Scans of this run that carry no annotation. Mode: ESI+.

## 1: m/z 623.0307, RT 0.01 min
274.9293 : 24
333.9549 : 22
353.9523 : 27
393.9725 : 47
413.9801 : 21
415.9754 : 24
455.9888 : 27
475.9921 : 27
476.9846 : 20
477.9926 : 49
540.0076 : 93
541.0104 : 32
558.0117 : 59
623.0298 : 100

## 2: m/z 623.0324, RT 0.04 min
271.9289 : 14
309.9443 : 14
329.9565 : 16
332.9603 : 14
393.9729 : 18
413.9766 : 25
415.9695 : 15
455.9910 : 33
457.9759 : 19
475.9908 : 22
477.9906 : 45
540.0058 : 77
541.0148 : 22
623.0346 : 100

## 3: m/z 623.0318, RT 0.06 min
125.9905 : 11
185.9502 : 12
245.9320 : 12
331.9570 : 23
393.9721 : 27
413.9732 : 19
415.9693 : 26
454.3843 : 14
455.9852 : 25
477.9944 : 29
540.0043 : 100
558.0115 : 19
620.0859 : 16
623.0283 : 89

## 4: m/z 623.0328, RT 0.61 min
190.9658 : 15
248.9777 : 28
289.9463 : 16
309.6959 : 15
393.9697 : 18
413.9769 : 23
415.9728 : 18
455.9854 : 19
475.9960 : 24
477.9910 : 24
489.0116 : 14
540.0089 : 59
558.0167 : 31
623.0372 : 100

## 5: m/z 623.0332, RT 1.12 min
289.9406 : 14
327.8116 : 13
331.9526 : 16
370.9474 : 17
390.7495 : 14
393.9707 : 18
413.9803 : 19
416.9880 : 13
455.9807 : 17
477.9935 : 32
540.0057 : 88
541.0062 : 23
558.0209 : 31
623.0294 : 100

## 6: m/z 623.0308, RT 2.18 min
204.9772 : 15
265.9471 : 17
309.9594 : 14
311.9510 : 19
329.9580 : 24
331.9599 : 17
393.9724 : 35
413.9749 : 14
475.9949 : 44
477.9852 : 59
540.0073 : 100
541.0157 : 16
558.0115 : 20
623.0331 : 91

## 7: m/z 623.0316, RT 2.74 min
136.0648 : 18
229.9619 : 18
290.9315 : 24
351.9566 : 25
353.9528 : 18
354.9350 : 18
393.9695 : 39
415.9684 : 24
455.9890 : 36
475.9962 : 25
477.9940 : 31
540.0053 : 66
558.0148 : 59
623.0284 : 100

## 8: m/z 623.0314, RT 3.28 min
86.0638 : 24
333.0036 : 21
353.9504 : 26
393.9844 : 22
415.9708 : 32
426.1052 : 25
454.9265 : 24
455.9898 : 28
456.9913 : 21
475.9914 : 52
477.9860 : 69
540.0071 : 81
558.0229 : 68
623.0362 : 100

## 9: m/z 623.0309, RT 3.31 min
203.2294 : 30
264.9333 : 26
274.0998 : 32
331.9474 : 30
351.9785 : 26
393.9757 : 53
413.9799 : 46
415.9674 : 79
455.9810 : 31
475.9915 : 38
477.9920 : 43
540.0070 : 100
558.0135 : 31
623.0341 : 88

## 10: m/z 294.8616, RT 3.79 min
95.0889 : 16
99.0442 : 25
102.0244 : 16
102.0928 : 29
107.9860 : 19
120.0726 : 15
122.9144 : 17
123.1197 : 27
145.0510 : 52
164.9277 : 15
202.1077 : 100
203.1119 : 16
216.1217 : 24
228.1227 : 20

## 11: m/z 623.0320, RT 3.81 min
289.9440 : 16
329.9493 : 12
331.9563 : 17
351.9635 : 12
353.9579 : 13
413.9775 : 15
415.9727 : 14
457.9815 : 14
475.9969 : 14
477.9898 : 30
540.0093 : 37
541.9912 : 14
558.0142 : 17
623.0288 : 100

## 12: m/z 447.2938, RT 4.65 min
84.0800 : 12
123.0774 : 11
133.0384 : 12
183.1066 : 12
184.1761 : 12
185.1647 : 13
202.1086 : 12
244.1084 : 13
254.0878 : 14
287.0714 : 16
341.7001 : 11
348.1942 : 12
376.1875 : 12
447.2911 : 100

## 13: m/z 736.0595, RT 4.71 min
115.0374 : 18
219.1345 : 8
233.1162 : 9
252.1332 : 7
259.1378 : 7
339.1875 : 9
377.1981 : 10
458.9288 : 7
491.0438 : 8
521.8989 : 7
597.2714 : 7
644.0125 : 100
645.0112 : 18
685.0369 : 8

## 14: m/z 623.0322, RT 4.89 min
125.9923 : 32
311.0018 : 19
331.9582 : 37
351.9548 : 24
391.9719 : 13
393.9691 : 24
413.9765 : 23
455.9856 : 27
475.9839 : 30
477.9906 : 23
540.0053 : 59
541.0069 : 16
558.0176 : 26
623.0320 : 100

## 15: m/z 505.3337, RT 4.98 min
125.9545 : 12
180.0773 : 16
202.1089 : 9
204.9249 : 14
209.0890 : 9
246.9775 : 14
257.9749 : 10
322.2069 : 9
337.0681 : 10
337.1996 : 10
359.8712 : 10
406.0242 : 14
415.2809 : 11
505.3348 : 100

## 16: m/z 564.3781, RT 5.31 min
212.1296 : 56
238.9927 : 59
284.9036 : 85
290.1077 : 62
290.9208 : 56
296.8810 : 58
299.0737 : 58
310.9110 : 67
319.2274 : 85
345.0194 : 58
370.9169 : 85
462.6934 : 60
554.3876 : 58
564.3818 : 100

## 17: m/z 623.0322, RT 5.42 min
245.9412 : 17
246.9210 : 21
331.9545 : 18
333.0037 : 18
349.9659 : 21
353.9563 : 19
409.1645 : 20
455.9906 : 33
475.9822 : 27
477.9871 : 48
540.0076 : 100
540.1252 : 19
558.0013 : 22
623.0289 : 61

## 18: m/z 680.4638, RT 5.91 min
104.0725 : 15
110.0719 : 17
110.1012 : 14
133.9733 : 13
136.0613 : 15
185.1458 : 18
249.0810 : 15
283.1512 : 13
368.7604 : 14
412.9020 : 13
581.0412 : 13
621.3384 : 13
677.4211 : 20
680.4611 : 100

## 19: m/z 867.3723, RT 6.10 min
280.0822 : 4
437.1945 : 7
438.1978 : 9
453.1689 : 100
454.1726 : 41
455.1651 : 19
456.1763 : 4

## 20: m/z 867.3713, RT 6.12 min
437.1891 : 11
438.1924 : 5
453.1663 : 100
454.1710 : 38
455.1730 : 20

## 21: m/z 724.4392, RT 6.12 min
130.0609 : 6
135.0799 : 7
184.0736 : 12
211.0450 : 6
307.2168 : 5
311.1700 : 5
313.2388 : 5
344.1259 : 6
397.0139 : 7
428.4266 : 5
437.1922 : 100
437.2851 : 10
438.1965 : 29
599.0706 : 5

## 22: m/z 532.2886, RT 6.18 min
185.0999 : 11
203.1104 : 11
215.0490 : 16
226.1582 : 11
278.8825 : 13
284.9301 : 16
304.1273 : 17
305.0605 : 13
324.1470 : 16
342.0126 : 11
437.1927 : 100
438.1949 : 64
439.2000 : 58
461.1889 : 11

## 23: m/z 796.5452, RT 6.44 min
100.0821 : 63
151.0086 : 68
162.8967 : 72
166.9222 : 66
184.0736 : 65
263.2243 : 56
323.2135 : 72
409.2224 : 65
491.1234 : 77
532.9835 : 65
601.4424 : 63
659.5717 : 72
739.0090 : 76
796.5502 : 100

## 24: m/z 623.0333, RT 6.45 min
269.9427 : 16
331.9576 : 31
393.9719 : 26
400.8136 : 18
415.9753 : 21
455.9878 : 22
457.9900 : 21
475.9942 : 52
477.9830 : 37
540.0067 : 95
558.0110 : 23
603.1990 : 16
621.4080 : 17
623.0321 : 100

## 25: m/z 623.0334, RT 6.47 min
105.0075 : 18
125.9929 : 19
225.8893 : 18
287.9547 : 24
393.9756 : 23
413.9759 : 24
415.9766 : 19
455.9954 : 37
457.9891 : 28
475.9973 : 35
540.0045 : 66
541.0034 : 23
558.0178 : 47
623.0331 : 100

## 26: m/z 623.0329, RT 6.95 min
270.9297 : 19
309.9473 : 17
331.9469 : 21
393.9651 : 25
394.0526 : 17
413.9710 : 22
414.9603 : 19
455.9915 : 38
475.9948 : 35
477.9868 : 27
540.0115 : 100
541.0043 : 23
558.0172 : 25
623.0308 : 63

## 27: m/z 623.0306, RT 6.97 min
288.9401 : 20
329.6599 : 19
351.9655 : 20
352.9467 : 20
394.0721 : 21
395.9606 : 27
413.9730 : 26
455.9845 : 36
475.9990 : 21
477.9920 : 44
540.0048 : 100
558.0066 : 29
621.3177 : 24
623.0304 : 91

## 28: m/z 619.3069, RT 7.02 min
95.0849 : 23
133.0821 : 23
181.0358 : 24
215.8540 : 22
225.8621 : 23
329.9631 : 25
369.9940 : 22
393.9718 : 27
415.9659 : 23
455.9738 : 27
477.9873 : 25
540.0024 : 100
608.0950 : 23
619.3090 : 96

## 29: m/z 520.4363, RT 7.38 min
96.1053 : 16
104.1084 : 27
125.0101 : 18
133.0841 : 17
177.0912 : 15
184.0737 : 100
198.9924 : 18
242.2872 : 53
277.2317 : 18
337.0201 : 21
363.2914 : 14
392.1530 : 15
474.3137 : 15
506.3686 : 17

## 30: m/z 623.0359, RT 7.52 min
222.9917 : 20
252.9453 : 22
290.9355 : 18
310.9914 : 18
393.9722 : 31
411.4130 : 18
413.9748 : 45
415.9608 : 19
476.0012 : 18
477.9972 : 30
540.0067 : 100
558.0225 : 30
620.0955 : 18
623.0417 : 84

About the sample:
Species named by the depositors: Homo sapiens
MS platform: maXis
Preparation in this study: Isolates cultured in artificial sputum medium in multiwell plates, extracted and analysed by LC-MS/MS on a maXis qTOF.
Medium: artificial sputum medium
Material: culture
Project: CF Strains ASM Media
Accession: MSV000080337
